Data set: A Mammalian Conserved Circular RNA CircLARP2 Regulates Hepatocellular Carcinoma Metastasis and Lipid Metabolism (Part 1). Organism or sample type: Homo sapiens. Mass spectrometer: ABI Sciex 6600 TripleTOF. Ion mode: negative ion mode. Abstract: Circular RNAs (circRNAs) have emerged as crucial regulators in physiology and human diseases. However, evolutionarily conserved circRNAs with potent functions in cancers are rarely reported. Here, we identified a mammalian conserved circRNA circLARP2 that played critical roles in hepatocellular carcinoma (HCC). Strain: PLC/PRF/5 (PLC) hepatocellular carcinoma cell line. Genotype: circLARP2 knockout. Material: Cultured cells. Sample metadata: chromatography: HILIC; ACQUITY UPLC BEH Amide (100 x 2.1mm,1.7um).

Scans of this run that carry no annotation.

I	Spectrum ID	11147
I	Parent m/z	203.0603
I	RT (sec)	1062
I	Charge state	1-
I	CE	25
|Peak m/z|relative abundance|
|---|---|
|161.0129|100|
|203.0603|26|
|114.9380|16|
|160.8920|11|
|118.9657|8|
|156.9993|6|
$$$$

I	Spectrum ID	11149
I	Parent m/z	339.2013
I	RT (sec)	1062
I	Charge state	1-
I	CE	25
|Peak m/z|relative abundance|
|---|---|
|339.2009|100|
|134.9758|4|
|203.9367|2|
|114.9378|2|
|126.9039|2|
|112.9002|2|
$$$$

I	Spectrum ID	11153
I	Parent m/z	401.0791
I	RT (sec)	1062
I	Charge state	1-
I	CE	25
|Peak m/z|relative abundance|
|---|---|
|112.9850|100|
|331.1112|86|
|357.0913|54|
|313.0983|30|
|269.0715|23|
$$$$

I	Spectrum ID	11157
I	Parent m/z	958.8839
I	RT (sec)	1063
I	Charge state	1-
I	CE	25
|Peak m/z|relative abundance|
|---|---|
|281.2494|100|
|301.9453|46|
|954.6913|34|
|377.7290|32|
|693.7562|30|
|747.3626|28|
|777.8448|28|
|89.8900|26|
$$$$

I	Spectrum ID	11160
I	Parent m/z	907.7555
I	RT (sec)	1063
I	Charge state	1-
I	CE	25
|Peak m/z|relative abundance|
|---|---|
|301.9536|100|
|374.8497|67|
|165.9148|66|
|308.8174|66|
|262.1411|65|
|93.0764|64|
|123.8457|57|
|78.9418|54|
$$$$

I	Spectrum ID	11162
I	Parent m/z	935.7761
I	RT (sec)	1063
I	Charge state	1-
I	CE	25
|Peak m/z|relative abundance|
|---|---|
|588.7201|100|
|86.9016|92|
|330.3864|88|
|355.9471|88|
|823.2379|86|
|288.3133|81|
|679.5995|78|
|75.8955|74|
|224.1054|73|
|164.9488|68|
$$$$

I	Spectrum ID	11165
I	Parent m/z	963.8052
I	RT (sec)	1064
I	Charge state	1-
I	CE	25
|Peak m/z|relative abundance|
|---|---|
|853.1572|100|
|265.3310|88|
|199.9497|88|
|748.8118|85|
|693.1312|83|
|99.0228|75|
$$$$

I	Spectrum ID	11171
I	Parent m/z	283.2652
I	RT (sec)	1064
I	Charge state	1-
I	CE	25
|Peak m/z|relative abundance|
|---|---|
|283.2650|100|
|175.9241|3|
$$$$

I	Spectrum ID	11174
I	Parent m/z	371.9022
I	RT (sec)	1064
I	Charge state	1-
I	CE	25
|Peak m/z|relative abundance|
|---|---|
|235.9266|100|
|103.9029|17|
|151.7477|16|
$$$$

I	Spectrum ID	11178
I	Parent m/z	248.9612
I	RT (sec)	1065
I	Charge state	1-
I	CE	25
|Peak m/z|relative abundance|
|---|---|
|112.9849|100|
$$$$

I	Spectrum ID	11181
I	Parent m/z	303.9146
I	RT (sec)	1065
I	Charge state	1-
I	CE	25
|Peak m/z|relative abundance|
|---|---|
|235.9272|100|
|217.3674|54|
|103.9195|43|
|117.2104|35|
|76.6817|35|
|224.5790|34|
|89.9896|32|
$$$$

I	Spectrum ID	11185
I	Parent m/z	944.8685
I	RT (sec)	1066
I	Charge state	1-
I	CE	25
|Peak m/z|relative abundance|
|---|---|
|577.4890|100|
|281.2508|97|
|217.5263|93|
$$$$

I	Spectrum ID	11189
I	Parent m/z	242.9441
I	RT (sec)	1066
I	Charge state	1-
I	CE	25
|Peak m/z|relative abundance|
|---|---|
|174.9559|100|
|146.9608|29|
$$$$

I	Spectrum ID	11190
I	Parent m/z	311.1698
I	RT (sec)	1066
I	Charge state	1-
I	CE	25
|Peak m/z|relative abundance|
|---|---|
|174.9559|100|
|311.1698|76|
|146.9611|8|
$$$$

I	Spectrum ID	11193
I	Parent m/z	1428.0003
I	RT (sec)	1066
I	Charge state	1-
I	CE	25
|Peak m/z|relative abundance|
|---|---|
|281.2495|100|
|152.9952|50|
|253.2187|45|
|78.9582|34|
|389.2107|18|
|418.7042|16|
|417.2448|15|
|1428.0089|14|
|801.4480|13|
|277.8060|13|
|425.0538|13|
|326.1187|10|
|249.0576|10|
$$$$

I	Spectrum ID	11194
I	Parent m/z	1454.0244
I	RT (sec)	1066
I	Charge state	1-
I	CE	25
|Peak m/z|relative abundance|
|---|---|
|281.2502|100|
|279.2336|61|
|78.9582|39|
|152.9962|37|
|538.2784|28|
|481.8156|26|
|167.8504|25|
|172.1204|24|
$$$$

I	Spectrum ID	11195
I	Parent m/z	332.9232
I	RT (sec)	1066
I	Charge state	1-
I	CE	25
|Peak m/z|relative abundance|
|---|---|
|112.9850|100|
|301.9469|19|
|265.1486|11|
|180.9725|7|
|251.7901|6|
|321.0508|5|
|85.8728|5|
$$$$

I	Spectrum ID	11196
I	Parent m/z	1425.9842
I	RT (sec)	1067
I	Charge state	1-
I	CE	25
|Peak m/z|relative abundance|
|---|---|
|281.2474|100|
|152.9957|80|
|253.2184|70|
|279.2353|65|
|1324.1790|55|
|280.8489|44|
|78.9584|38|
$$$$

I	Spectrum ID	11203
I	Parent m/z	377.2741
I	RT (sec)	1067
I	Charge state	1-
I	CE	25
|Peak m/z|relative abundance|
|---|---|
|104.9531|100|
|99.4767|82|
|89.4937|80|
|88.0953|78|
|91.6232|65|
|153.3347|61|
|143.4592|60|
|93.5392|60|
$$$$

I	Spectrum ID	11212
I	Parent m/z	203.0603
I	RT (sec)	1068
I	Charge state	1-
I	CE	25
|Peak m/z|relative abundance|
|---|---|
|161.0128|100|
|203.0596|28|
|114.9382|17|
|118.9655|9|
|160.8925|5|
|156.9991|4|
$$$$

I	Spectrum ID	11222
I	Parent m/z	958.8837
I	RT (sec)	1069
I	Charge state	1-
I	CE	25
|Peak m/z|relative abundance|
|---|---|
|281.2495|100|
|587.2800|56|
|576.5543|55|
|217.0149|53|
|238.9906|49|
|84.0876|48|
$$$$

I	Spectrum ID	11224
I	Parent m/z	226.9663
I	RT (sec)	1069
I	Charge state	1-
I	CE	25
|Peak m/z|relative abundance|
|---|---|
|158.9783|100|
|130.9829|37|
$$$$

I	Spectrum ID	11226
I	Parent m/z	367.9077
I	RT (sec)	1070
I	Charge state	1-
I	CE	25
|Peak m/z|relative abundance|
|---|---|
|231.9322|100|
|187.9416|82|
|101.0179|24|
|141.9059|20|
$$$$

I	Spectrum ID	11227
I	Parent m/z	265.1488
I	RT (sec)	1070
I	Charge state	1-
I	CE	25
|Peak m/z|relative abundance|
|---|---|
|112.9851|100|
|265.1487|95|
|215.6185|18|
|162.9647|10|
|244.4481|9|
|116.3848|8|
$$$$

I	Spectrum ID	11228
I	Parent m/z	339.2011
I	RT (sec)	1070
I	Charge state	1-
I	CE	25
|Peak m/z|relative abundance|
|---|---|
|339.2010|100|
|309.9210|7|
$$$$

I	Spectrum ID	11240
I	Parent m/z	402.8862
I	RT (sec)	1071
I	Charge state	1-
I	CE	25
|Peak m/z|relative abundance|
|---|---|
|214.3554|100|
|198.9226|56|
|201.8065|35|
|154.9331|32|
|91.7187|31|
$$$$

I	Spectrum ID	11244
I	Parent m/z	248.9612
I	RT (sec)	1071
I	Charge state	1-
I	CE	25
|Peak m/z|relative abundance|
|---|---|
|112.9849|100|
$$$$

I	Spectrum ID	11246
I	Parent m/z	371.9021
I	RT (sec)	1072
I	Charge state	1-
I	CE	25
|Peak m/z|relative abundance|
|---|---|
|235.9263|100|
|215.1825|72|
|215.2032|52|
|103.9191|46|
|248.0772|38|
|111.8951|38|
|314.3296|37|
$$$$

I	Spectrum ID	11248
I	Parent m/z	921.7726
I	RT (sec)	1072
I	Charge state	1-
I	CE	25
|Peak m/z|relative abundance|
|---|---|
|422.8406|100|
|167.2068|90|
|736.0441|84|
|159.0370|72|
$$$$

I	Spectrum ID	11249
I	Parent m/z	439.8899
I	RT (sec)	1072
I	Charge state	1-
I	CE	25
|Peak m/z|relative abundance|
|---|---|
|112.1635|100|
|276.1011|94|
|257.1631|90|
|266.9610|88|
$$$$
